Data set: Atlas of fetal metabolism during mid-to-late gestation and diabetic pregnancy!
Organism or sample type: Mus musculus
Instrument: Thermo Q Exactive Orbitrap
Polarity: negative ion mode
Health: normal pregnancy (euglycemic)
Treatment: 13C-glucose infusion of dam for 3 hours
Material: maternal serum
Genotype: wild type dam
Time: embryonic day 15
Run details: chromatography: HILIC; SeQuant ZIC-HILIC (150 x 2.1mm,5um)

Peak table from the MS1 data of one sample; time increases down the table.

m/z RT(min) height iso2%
254.8931 10.29 1.6e5 -
183.9976 10.29 1.1e5 -
90.0262 10.29 7.6e4 -
79.9555 10.29 7.2e4 -
877.0727 10.29 6.4e4 -
194.9119 10.29 5.5e4 -
236.8825 10.29 4.4e4 -
292.8943 10.29 4.1e4 -
389.0978 10.29 3.1e4 -
194.9029 10.29 3.0e4 -
217.9077 10.29 2.1e4 -
196.9516 10.29 2.1e4 -
314.8758 10.34 3.7e5 -
96.9480 10.34 3.6e5 -
369.0038 10.34 2.3e5 -
96.9838 10.34 2.2e5 -
98.9627 10.34 2.2e5 -
118.9404 10.34 1.9e5 -
176.9154 10.34 1.8e5 -
96.9617 10.34 1.6e5 -
307.0771 10.34 1.5e5 -
182.9363 10.34 1.5e5 -
232.8821 10.34 1.2e5 -
254.9028 10.34 9.5e4 -
405.0441 10.34 8.8e4 -
413.0067 10.34 8.2e4 -
606.9641 10.34 7.2e4 -
96.9647 10.34 6.7e4 -
96.9531 10.34 6.2e4 -
198.9178 10.34 6.1e4 -
130.0858 10.34 5.5e4 -
96.9458 10.34 4.8e4 -
91.0296 10.34 4.6e4 -
316.8714 10.34 4.4e4 -
997.0213 10.34 4.3e4 -
432.9655 10.34 4.2e4 -
182.9736 10.34 4.1e4 -
532.9552 10.34 3.8e4 -
198.9261 10.34 3.8e4 -
143.0697 10.34 3.7e4 -
182.9782 10.34 3.5e4 -
175.9358 10.34 2.1e4 -
137.0229 10.34 1.8e4 -
194.8517 10.39 1.3e5 -
218.9037 10.39 1.1e5 -
406.0137 10.39 1.1e5 -
258.9906 10.39 1.1e5 -
336.8575 10.39 1.0e5 -
162.9563 10.39 7.9e4 -
628.9462 10.39 7.5e4 -
899.0549 10.39 6.1e4 -
172.9828 10.39 5.6e4 -
96.9512 10.39 5.4e4 -
330.8496 10.39 4.0e4 -
367.0088 10.39 3.4e4 -
466.9707 10.39 3.1e4 -
503.9809 10.39 2.8e4 -
218.9123 10.39 2.6e4 -
818.0211 10.39 2.1e4 -
176.0179 10.45 3.4e5 -
183.0277 10.45 1.4e5 -
177.0214 10.45 1.0e5 -
524.9719 10.45 6.8e4 -
182.9958 10.45 4.7e4 -
135.0436 10.45 4.1e4 -
394.9653 10.45 3.1e4 -
921.0381 10.45 2.8e4 -
182.9817 10.45 2.7e4 -
114.9564 10.45 2.3e4 -
95.0034 10.45 2.2e4 -
125.0228 10.45 1.9e4 -
282.2796 10.45 1.7e4 -
294.8853 10.45 1.7e4 -
314.8848 10.45 1.7e4 -
411.0305 10.50 4.3e5 -
85.0279 10.50 2.2e5 -
308.0469 10.50 9.1e4 -
389.1387 10.50 7.8e4 -
801.0914 10.50 7.4e4 -
86.0311 10.50 6.7e4 -
173.0337 10.50 4.0e4 -
632.1706 10.50 3.2e4 -
530.9801 10.50 2.9e4 -
705.0980 10.50 2.1e4 -
510.9810 10.50 2.0e4 -
94.9911 10.50 1.7e4 -
129.0359 10.50 1.7e4 -
99.0072 10.50 1.6e4 -
600.1364 10.55 4.8e4 -
172.9461 10.55 2.6e4 -
158.0807 10.55 2.5e4 -
205.1585 10.55 2.3e4 -
272.9138 10.55 1.9e4 -
126.0544 10.55 1.7e4 -
137.0340 10.55 1.5e4 -
995.2115 10.55 1.5e4 -
191.9501 10.60 1.6e5 -
190.9819 10.60 1.5e5 -
293.9962 10.60 1.5e5 109
192.0121 10.60 1.5e5 -
191.0562 10.60 1.5e5 -
362.9177 10.60 1.1e5 -
192.9527 10.60 9.2e4 -
191.0401 10.60 7.6e4 -
218.0181 10.60 4.2e4 -
182.9992 10.60 3.1e4 -
312.9313 10.60 3.0e4 -
338.9868 10.60 2.9e4 -
291.9853 10.60 2.2e4 -
365.9273 10.60 2.1e4 -
131.0698 10.60 1.9e4 -
296.9713 10.60 1.7e4 -
720.0853 10.60 1.6e4 -
87.0070 10.66 4.2e5 -
264.9510 10.66 3.9e5 -
310.9679 10.66 3.8e5 20
372.9689 10.66 2.9e5 18
483.1081 10.66 2.4e5 26
217.0144 10.66 1.3e5 -
114.0172 10.66 8.9e4 -
406.9904 10.66 8.8e4 -
371.9730 10.66 8.4e4 -
407.9942 10.66 6.4e4 -
129.0541 10.66 5.6e4 -
298.0019 10.66 4.7e4 -
408.9971 10.66 4.6e4 -
408.0367 10.66 4.1e4 -
557.0400 10.66 4.1e4 -
184.9510 10.66 4.0e4 -
823.0712 10.66 4.0e4 -
89.0138 10.66 4.0e4 -
95.0046 10.66 3.9e4 -
425.0014 10.66 3.7e4 -
250.9853 10.66 2.9e4 -
130.9970 10.66 2.6e4 -
384.8994 10.66 2.6e4 -
84.0201 10.66 2.6e4 -
154.9969 10.66 2.5e4 -
246.9605 10.66 2.4e4 -
228.2036 10.66 2.3e4 -
128.0100 10.66 2.0e4 -
409.0402 10.66 1.9e4 -
148.0318 10.66 1.6e4 -
191.0443 10.71 4.0e5 -
175.0234 10.71 2.5e5 -
191.0065 10.71 2.2e5 -
191.9936 10.71 2.1e5 -
191.0367 10.71 1.8e5 45
405.0268 10.71 1.7e5 -
192.0134 10.71 1.5e5 -
192.9963 10.71 1.3e5 -
192.0478 10.71 1.2e5 -
406.0303 10.71 1.1e5 -
191.0040 10.71 1.1e5 -
267.9612 10.71 8.7e4 -
603.0594 10.71 6.7e4 29
193.0514 10.71 6.6e4 -
450.9461 10.71 3.7e4 -
182.9766 10.71 2.7e4 -
374.9578 10.71 2.6e4 -
157.0128 10.71 2.6e4 -
421.0008 10.71 2.2e4 -
619.9893 10.71 2.0e4 -
183.1013 10.71 1.9e4 -
727.0819 10.71 1.9e4 -
151.0384 10.71 1.7e4 -
189.1235 10.76 9.6e4 -
407.0338 10.76 7.5e4 -
214.0036 10.76 6.7e4 -
427.0055 10.76 4.6e4 -
194.0589 10.76 4.2e4 -
216.0189 10.76 4.1e4 -
192.0568 10.76 3.4e4 -
228.9742 10.76 3.3e4 -
278.2478 10.76 3.1e4 -
402.1058 10.76 2.9e4 -
205.0336 10.76 2.8e4 -
129.9987 10.76 2.1e4 -
185.0802 10.76 1.8e4 -
560.0509 10.76 1.6e4 -
191.0908 10.81 2.3e5 -
505.0905 10.81 2.1e5 28
191.0532 10.81 1.3e5 -
192.0946 10.81 6.5e4 -
215.0076 10.81 4.4e4 -
433.0112 10.81 4.0e4 -
94.9913 10.81 3.4e4 -
266.9576 10.81 2.6e4 -
625.0441 10.81 2.4e4 -
332.9498 10.81 2.1e4 -
261.1487 10.81 1.9e4 -
110.0232 10.81 1.9e4 -
697.1155 10.81 1.6e4 -
213.0003 10.86 2.5e5 -
131.0810 10.86 1.9e5 -
310.9772 10.86 6.8e4 -
521.0638 10.86 2.5e4 -
507.0535 10.86 1.6e4 -
282.2793 10.86 1.6e4 -
183.0306 10.92 7.1e4 -
507.1553 10.92 7.1e4 -
291.2184 10.92 6.4e4 -
191.9536 10.92 5.6e4 -
603.0676 10.92 4.8e4 -
291.0164 10.92 3.9e4 -
509.0065 10.92 2.8e4 -
317.0450 10.92 2.3e4 -
579.0222 10.92 2.3e4 -
155.0698 10.92 1.2e4 -
88.0025 10.97 1.7e4 -
173.0439 10.97 1.3e4 -
527.0719 11.03 4.9e4 -
184.9512 11.03 3.9e4 -
182.9961 11.03 3.9e4 -
629.1117 11.03 3.8e4 -
819.1619 11.03 2.2e4 -
116.9055 11.03 1.5e4 -
144.9898 11.03 1.5e4 -
152.0701 11.03 1.4e4 -
291.1364 11.08 2.0e5 -
291.2142 11.08 1.6e5 -
291.0239 11.08 1.4e5 -
182.9877 11.08 1.3e5 -
182.9336 11.08 1.0e5 -
431.0146 11.08 7.3e4 -
239.1390 11.08 5.9e4 -
88.0388 11.08 4.8e4 -
291.0119 11.08 4.3e4 -
995.2177 11.08 1.8e4 -
118.9026 11.08 1.3e4 -
201.0755 11.08 1.3e4 -
193.1065 11.08 1.2e4 -
897.2433 11.14 1.2e5 -
291.0689 11.14 1.2e5 -
291.1311 11.14 8.5e4 -
919.2258 11.14 6.0e4 -
291.0602 11.14 5.7e4 -
449.0250 11.14 5.6e4 -
621.1269 11.14 5.6e4 -
291.1091 11.14 3.8e4 -
794.2588 11.14 3.0e4 -
187.1190 11.14 2.7e4 -
521.9808 11.14 2.2e4 -
101.0467 11.14 1.7e4 -
921.2002 11.14 1.6e4 -
158.0444 11.14 1.2e4 -
132.9656 11.14 1.2e4 -
725.1080 11.19 5.1e4 -
184.9874 11.19 4.3e4 -
720.0532 11.19 3.0e4 -
627.0892 11.19 3.0e4 -
238.1073 11.19 2.6e4 -
816.2407 11.19 2.6e4 -
369.0591 11.19 2.4e4 -
381.2016 11.19 1.9e4 -
941.2063 11.19 1.6e4 -
127.0749 11.19 1.5e4 -
145.0823 11.19 1.4e4 -
141.0905 11.19 1.3e4 -
935.1954 11.19 1.3e4 -
741.0805 11.19 1.2e4 -
627.1355 11.24 1.1e5 -
159.1123 11.24 1.1e5 -
502.1689 11.24 7.1e4 -
80.9636 11.24 5.1e4 -
184.9338 11.24 4.0e4 -
386.0322 11.24 3.8e4 -
491.0427 11.24 3.6e4 -
291.1191 11.24 3.3e4 -
349.0871 11.24 2.3e4 -
643.1086 11.24 2.2e4 -
475.0212 11.24 1.7e4 -
166.0648 11.24 1.2e4 -
472.0359 11.24 1.1e4 -
182.9547 11.30 1.0e5 -
329.0381 11.30 9.5e4 -
473.0320 11.30 5.6e4 -
524.1508 11.30 4.2e4 -
291.1139 11.30 3.5e4 -
649.1172 11.30 2.5e4 -
399.0219 11.30 2.0e4 -
391.0070 11.30 1.9e4 -
427.0149 11.30 1.9e4 -
354.0117 11.30 1.6e4 -
190.9821 11.30 1.5e4 -
160.8910 11.30 1.5e4 -
144.0650 11.30 1.4e4 -
269.2477 11.30 1.3e4 -
226.1073 11.30 1.2e4 -
335.0459 11.35 2.4e5 -
411.0408 11.35 1.7e5 -
351.0203 11.35 4.2e4 -
182.9790 11.35 3.7e4 -
182.9434 11.35 2.8e4 -
162.8918 11.35 2.7e4 -
279.0719 11.35 1.8e4 -
159.0649 11.35 1.8e4 -
159.8925 11.35 1.7e4 -
199.1048 11.35 1.5e4 -
127.0385 11.35 1.2e4 -
242.8717 11.35 1.1e4 -
125.0592 11.35 1.1e4 -
182.9559 11.41 1.0e5 -
433.0236 11.41 6.5e4 -
357.0277 11.41 5.7e4 -
185.0259 11.41 4.3e4 -
182.9461 11.41 3.8e4 -
293.1749 11.41 3.3e4 -
240.8696 11.41 2.9e4 -
509.0175 11.41 2.6e4 -
495.0143 11.41 2.5e4 -
455.0054 11.41 2.2e4 -
238.8689 11.41 2.1e4 -
156.8934 11.41 1.8e4 -
234.8710 11.41 1.7e4 -
237.8700 11.41 1.5e4 -
373.0014 11.41 1.4e4 -
184.9426 11.41 1.3e4 -
161.8925 11.41 1.2e4 -
448.9961 11.41 1.2e4 -
164.8939 11.41 1.1e4 -
248.0224 11.46 4.0e4 -
143.0109 11.46 1.4e4 -
467.9558 11.52 1.9e4 -
204.0319 11.52 1.2e4 -
231.9909 11.57 5.6e4 -
94.9914 11.57 5.4e4 -
96.0075 11.57 4.0e4 -
274.9752 11.57 1.8e4 -
272.0179 11.57 1.5e4 -
188.9379 11.64 1.1e5 -
158.9424 11.64 1.0e5 -
118.9499 11.64 9.2e4 -
234.9824 11.64 6.1e4 -
224.9144 11.64 5.1e4 -
204.9118 11.64 5.0e4 -
136.9605 11.64 4.8e4 -
228.9307 11.64 4.7e4 -
206.9485 11.64 3.8e4 -
196.9275 11.64 3.7e4 -
286.0120 11.64 2.7e4 -
180.9508 11.64 2.4e4 -
158.9329 11.64 2.2e4 -
174.9163 11.64 2.1e4 -
235.9859 11.64 1.9e4 -
300.9015 11.64 1.8e4 -
134.9714 11.64 1.7e4 -
314.8856 11.64 1.7e4 -
290.0282 11.64 1.7e4 -
244.9047 11.64 1.7e4 -
240.8887 11.64 1.7e4 -
238.9092 11.64 1.6e4 -
360.8678 11.64 1.4e4 -
236.9203 11.64 1.4e4 -
312.0099 11.64 1.4e4 -
297.9159 11.64 1.3e4 -
254.9180 11.64 1.3e4 -
238.8996 11.64 1.2e4 -
311.9809 11.64 1.2e4 -
250.9564 11.64 1.2e4 -
134.9238 11.64 1.1e4 -
251.0401 11.64 1.1e4 -
135.0547 11.64 1.1e4 -
236.9891 11.64 1.1e4 -
169.0105 11.64 1.1e4 -
134.0457 11.64 1.0e4 -
214.9384 11.64 1.0e4 -
153.0653 11.69 4.9e4 -
320.8940 11.69 3.3e4 -
332.9592 11.69 2.3e4 -
394.0762 11.69 2.0e4 -
260.9279 11.69 1.7e4 -
178.9020 11.69 1.2e4 -
182.9299 11.75 4.8e4 -
327.0302 11.75 2.2e4 -
323.1447 11.75 2.0e4 -
276.8940 11.75 1.0e4 -
184.9257 11.75 1.0e4 -
182.8985 11.81 1.0e5 -
287.0379 11.81 6.9e4 -
246.9906 11.81 2.8e4 -
303.0117 11.81 1.6e4 -
596.0501 11.81 1.2e4 -
359.1057 11.87 2.6e4 -
381.0876 11.87 2.5e4 -
455.1250 11.87 2.1e4 -
166.0760 11.87 1.0e4 -
319.0621 11.93 4.5e5 -
237.1233 11.93 3.4e5 -
229.0793 11.93 3.1e5 -
169.0967 11.93 2.4e5 -
353.1768 11.93 1.7e5 -
291.2028 11.93 1.6e5 -
265.0467 11.93 1.6e5 -
145.0769 11.93 1.5e5 -
243.0740 11.93 1.4e5 -
433.1439 11.93 1.4e5 -
145.0500 11.93 1.3e5 -
145.0919 11.93 1.2e5 -
183.0268 11.93 1.2e5 -
